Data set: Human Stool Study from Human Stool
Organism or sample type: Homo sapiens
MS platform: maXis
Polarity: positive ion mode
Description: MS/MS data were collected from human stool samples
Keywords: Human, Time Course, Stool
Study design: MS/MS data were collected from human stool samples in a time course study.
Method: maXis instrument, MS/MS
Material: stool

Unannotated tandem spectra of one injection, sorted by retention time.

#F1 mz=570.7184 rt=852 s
strong (>30%): 570.717
medium (5-30%): 101.957 207.026 225.022 284.287 329.184 331.220 430.183 438.779 439.279 467.306 477.215 505.336 513.157

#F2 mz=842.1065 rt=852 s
strong (>30%): 115.074 117.092 157.104 186.124 215.138 291.230 389.257 447.295 505.335 563.382 621.434 679.448 738.520 796.552

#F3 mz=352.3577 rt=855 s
strong (>30%): 352.359
medium (5-30%): 141.087 179.113 185.013 228.071 231.149 285.299 287.105 332.131 338.172 347.261
weak (<5%): 112.969 141.999 151.143

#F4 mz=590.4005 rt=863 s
strong (>30%): 150.928 329.164 409.768 447.298 525.870 587.457 587.517 590.404
medium (5-30%): 233.169 245.079 342.216 467.809 503.334 578.076

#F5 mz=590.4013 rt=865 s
strong (>30%): 590.401
medium (5-30%): 168.137 174.065 181.952 236.239 299.994 319.079 380.755 447.288 455.110 496.340 525.341 525.864 564.738

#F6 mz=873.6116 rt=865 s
strong (>30%): 873.608
medium (5-30%): 235.152 331.217 372.848 389.251 447.286 447.808 505.355 506.332 563.395 679.451 680.461 737.511 795.562

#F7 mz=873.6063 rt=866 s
strong (>30%): 873.601
medium (5-30%): 117.091 157.125 175.143 273.198 447.297 467.838 505.335 563.388 564.389 621.396 621.434 795.561 853.555

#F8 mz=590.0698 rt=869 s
strong (>30%): 590.068
medium (5-30%): 157.117 215.140 252.175 256.152 315.186 415.069 436.179 447.315 467.312 495.821 554.859 563.377 574.884

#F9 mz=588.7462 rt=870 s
strong (>30%): 117.091 215.141 313.198 351.729 353.240 359.747 371.250 371.281 390.273 447.298 505.340 554.915 561.376 563.376

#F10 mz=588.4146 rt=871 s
strong (>30%): 155.081 243.256 331.200 351.225 371.755 389.257 409.266 409.772 437.291 447.286 467.323 467.822 496.845 505.345

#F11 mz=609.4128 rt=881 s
strong (>30%): 157.107 215.156 313.208 351.239 380.246 574.545 584.339 604.494 607.371 607.416 609.411
medium (5-30%): 204.088 299.144 305.122

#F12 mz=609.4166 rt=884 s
strong (>30%): 609.413
medium (5-30%): 126.066 128.080 235.003 242.045 379.231 383.042 447.286 447.347 458.296 467.332 496.450 505.332 581.541
